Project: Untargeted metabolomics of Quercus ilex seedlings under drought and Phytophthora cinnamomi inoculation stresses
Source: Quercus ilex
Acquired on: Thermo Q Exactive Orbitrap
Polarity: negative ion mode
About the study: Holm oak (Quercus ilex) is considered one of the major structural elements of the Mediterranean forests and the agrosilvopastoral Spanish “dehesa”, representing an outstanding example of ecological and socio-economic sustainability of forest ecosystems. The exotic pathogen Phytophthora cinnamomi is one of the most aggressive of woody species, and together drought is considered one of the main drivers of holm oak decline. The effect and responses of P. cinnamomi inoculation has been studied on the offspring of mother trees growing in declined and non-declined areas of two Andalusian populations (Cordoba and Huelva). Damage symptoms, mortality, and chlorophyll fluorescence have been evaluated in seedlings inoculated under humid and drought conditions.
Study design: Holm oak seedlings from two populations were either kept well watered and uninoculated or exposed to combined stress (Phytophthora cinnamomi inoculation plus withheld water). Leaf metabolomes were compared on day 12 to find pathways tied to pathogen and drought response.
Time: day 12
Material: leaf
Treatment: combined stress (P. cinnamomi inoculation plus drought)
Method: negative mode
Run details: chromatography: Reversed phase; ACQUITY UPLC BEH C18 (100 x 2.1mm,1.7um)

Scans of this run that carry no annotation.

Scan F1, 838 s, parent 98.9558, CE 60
78.9592=38%|80.9634=100%|81.9533=17%|98.9561=91%

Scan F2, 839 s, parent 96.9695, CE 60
78.9591=100%|96.9698=9%

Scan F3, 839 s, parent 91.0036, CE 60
59.8675=100%|63.8198=80%|67.3114=81%

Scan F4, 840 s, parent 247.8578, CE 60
78.9592=100%|185.9029=11%|247.8587=61%

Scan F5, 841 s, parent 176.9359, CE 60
78.9592=100%|158.9255=8%|176.9361=6%

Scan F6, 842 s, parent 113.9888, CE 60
68.9958=100%|69.9992=98%|113.9891=5%

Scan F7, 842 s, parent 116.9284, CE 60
99.9259=89%|116.9287=100%

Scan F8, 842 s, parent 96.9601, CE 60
78.9591=100%|96.9603=12%

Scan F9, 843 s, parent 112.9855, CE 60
68.9958=100%|112.9857=3%

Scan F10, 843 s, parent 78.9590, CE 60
62.9642=1%|78.9591=100%

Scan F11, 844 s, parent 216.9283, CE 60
78.9591=100%|96.9602=25%|96.9698=48%

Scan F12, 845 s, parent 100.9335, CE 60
59.0138=4%|73.0295=5%|83.9310=19%|84.8856=2%|100.9337=100%

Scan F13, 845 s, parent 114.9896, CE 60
68.9958=100%|78.9591=10%|97.9314=24%

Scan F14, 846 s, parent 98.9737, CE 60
78.9591=40%|80.9634=100%|81.9532=16%|98.9738=13%

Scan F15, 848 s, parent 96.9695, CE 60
78.9591=100%|96.9698=9%

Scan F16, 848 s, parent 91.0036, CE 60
53.6853=87%|55.2713=81%|56.4205=87%|84.1465=100%

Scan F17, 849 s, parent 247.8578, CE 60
78.9591=100%|185.9032=11%|247.8585=68%

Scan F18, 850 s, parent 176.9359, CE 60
78.9592=100%|158.9255=8%|176.9361=7%

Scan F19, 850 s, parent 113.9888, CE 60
68.9959=100%|69.9992=93%|113.9891=5%

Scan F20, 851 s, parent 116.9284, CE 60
99.9259=96%|116.9287=100%

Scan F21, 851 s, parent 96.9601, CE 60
78.9591=100%|96.9602=11%

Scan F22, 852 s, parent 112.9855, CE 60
68.9958=100%

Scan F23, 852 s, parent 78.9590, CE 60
62.9642=1%|78.9591=100%

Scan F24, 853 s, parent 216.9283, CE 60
78.9591=100%|96.9602=22%|96.9698=43%

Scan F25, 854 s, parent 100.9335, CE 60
59.0137=2%|73.0295=7%|83.9309=16%|100.9337=100%

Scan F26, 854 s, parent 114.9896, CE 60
68.9958=100%|78.9591=11%|97.9314=27%

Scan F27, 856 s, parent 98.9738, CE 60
78.9592=37%|80.9634=100%|81.9533=13%|98.9739=12%

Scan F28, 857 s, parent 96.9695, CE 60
78.9591=100%|96.9698=9%

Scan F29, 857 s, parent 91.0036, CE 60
56.3166=91%|60.1414=97%|60.9806=100%|67.4412=92%|75.3385=92%

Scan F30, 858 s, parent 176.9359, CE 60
78.9592=100%|158.9255=9%|176.9362=7%

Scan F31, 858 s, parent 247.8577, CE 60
78.9591=100%|185.9025=11%|247.8585=78%

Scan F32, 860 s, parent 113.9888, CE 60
68.9959=100%|69.9992=96%|113.9890=5%

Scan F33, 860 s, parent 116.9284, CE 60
99.9259=90%|116.9287=100%

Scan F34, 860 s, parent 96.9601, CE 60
78.9591=100%|96.9602=9%

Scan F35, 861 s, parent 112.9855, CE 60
68.9958=100%

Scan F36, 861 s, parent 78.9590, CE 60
62.9642=1%|78.9591=100%

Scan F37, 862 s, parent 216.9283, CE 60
78.9591=100%|96.9602=19%|96.9698=47%

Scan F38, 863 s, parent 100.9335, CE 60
59.0138=3%|73.0295=7%|83.9310=17%|100.9337=100%

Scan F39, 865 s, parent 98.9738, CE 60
78.9591=39%|80.9634=100%|81.9532=12%|98.9739=11%

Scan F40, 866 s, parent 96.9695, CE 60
78.9592=100%|96.9698=9%

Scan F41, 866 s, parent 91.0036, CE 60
51.3993=63%|61.9320=82%|70.9972=100%

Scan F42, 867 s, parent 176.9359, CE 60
78.9591=100%|158.9254=8%|176.9361=7%

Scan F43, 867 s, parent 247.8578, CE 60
78.9591=100%|185.9029=11%|247.8585=79%

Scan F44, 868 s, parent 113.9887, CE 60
68.9958=100%|69.9992=91%|113.9889=5%

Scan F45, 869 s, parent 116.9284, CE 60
99.9259=93%|116.9287=100%

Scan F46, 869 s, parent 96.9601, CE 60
78.9591=100%|96.9602=9%

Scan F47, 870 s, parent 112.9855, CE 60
68.9958=100%

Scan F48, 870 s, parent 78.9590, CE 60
62.9642=1%|78.9591=100%

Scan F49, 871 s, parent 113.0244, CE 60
68.9958=100%

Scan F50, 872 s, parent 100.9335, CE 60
53.0635=1%|59.0138=4%|73.0294=6%|83.9310=15%|100.9337=100%

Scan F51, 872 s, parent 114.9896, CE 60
68.9958=100%|78.9592=10%|97.9314=28%

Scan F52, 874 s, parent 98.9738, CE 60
78.9591=37%|80.9634=100%|81.9533=10%|98.9739=12%

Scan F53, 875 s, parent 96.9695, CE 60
78.9591=100%|96.9698=9%

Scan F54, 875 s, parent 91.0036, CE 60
52.5530=88%|66.7200=100%

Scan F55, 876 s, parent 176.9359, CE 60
78.9592=100%|158.9255=8%|176.9361=6%

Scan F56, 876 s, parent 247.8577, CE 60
78.9591=100%|185.9028=9%|247.8585=77%

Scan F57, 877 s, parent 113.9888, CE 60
68.9958=100%|69.9992=93%|113.9890=6%

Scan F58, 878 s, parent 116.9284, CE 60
99.9259=92%|116.9287=100%

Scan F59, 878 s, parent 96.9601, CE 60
78.9591=100%|96.9602=8%

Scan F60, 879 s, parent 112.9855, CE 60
68.9958=100%

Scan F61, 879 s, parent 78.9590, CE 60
62.9641=1%|78.9591=100%

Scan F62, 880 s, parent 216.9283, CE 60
78.9591=100%|96.9602=17%|96.9698=46%

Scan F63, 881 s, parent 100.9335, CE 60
59.0138=4%|73.0295=6%|83.9310=16%|83.9580=1%|100.9337=100%

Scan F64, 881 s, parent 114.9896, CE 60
68.9958=100%|69.9990=4%|78.9591=8%|97.9314=29%|114.9900=3%

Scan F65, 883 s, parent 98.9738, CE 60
78.9591=36%|80.9633=100%|81.9532=9%|98.9738=11%

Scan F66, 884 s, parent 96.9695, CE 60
78.9591=100%|96.9698=9%

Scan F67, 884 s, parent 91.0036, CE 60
52.7517=95%|53.6738=85%|59.4747=100%|68.8614=88%

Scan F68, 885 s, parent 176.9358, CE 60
78.9591=100%|158.9256=8%|176.9361=7%

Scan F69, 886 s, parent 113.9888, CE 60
68.9959=100%|69.9992=93%|113.9890=5%

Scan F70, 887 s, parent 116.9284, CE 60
99.9259=91%|116.9287=100%

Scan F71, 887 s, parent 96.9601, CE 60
78.9591=100%|96.9603=7%

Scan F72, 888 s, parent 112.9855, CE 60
68.9958=100%

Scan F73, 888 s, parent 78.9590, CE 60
62.9643=1%|78.9591=100%

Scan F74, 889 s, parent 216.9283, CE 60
78.9592=100%|96.9603=14%|96.9697=45%

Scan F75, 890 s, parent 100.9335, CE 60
59.0138=3%|63.0516=1%|73.0294=6%|83.9310=14%|100.9337=100%

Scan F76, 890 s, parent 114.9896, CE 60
68.9958=100%|78.9592=7%|97.9314=27%

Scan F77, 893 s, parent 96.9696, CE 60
78.9591=100%|96.9698=9%

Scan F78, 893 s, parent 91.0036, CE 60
51.1468=86%|52.4540=89%|56.0922=81%|64.3093=100%|73.1024=100%

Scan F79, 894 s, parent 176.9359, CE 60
78.9592=100%|158.9255=9%|176.9362=7%

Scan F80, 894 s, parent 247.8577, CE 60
78.9591=100%|185.9029=5%|247.8584=73%

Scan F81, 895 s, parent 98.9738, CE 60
78.9591=41%|80.9634=100%|81.9532=8%|98.9739=12%

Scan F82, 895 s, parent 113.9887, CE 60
68.9958=100%|69.9992=94%|113.9890=5%

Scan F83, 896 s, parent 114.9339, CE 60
68.9958=100%|78.9591=8%|97.9314=25%|114.9342=28%

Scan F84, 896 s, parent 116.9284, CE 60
99.9259=84%|116.9286=100%

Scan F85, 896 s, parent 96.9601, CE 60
78.9591=100%|96.9602=6%

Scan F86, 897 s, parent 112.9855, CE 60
68.9958=100%

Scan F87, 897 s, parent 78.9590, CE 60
62.9642=1%|78.9591=100%

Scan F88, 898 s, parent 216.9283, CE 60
78.9592=100%|96.9604=13%|96.9697=47%

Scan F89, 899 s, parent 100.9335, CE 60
59.0139=3%|73.0295=8%|83.9309=15%|88.9196=2%|100.9337=100%

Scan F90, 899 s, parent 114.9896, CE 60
68.9958=100%|69.9992=3%|78.9592=7%|97.9314=25%
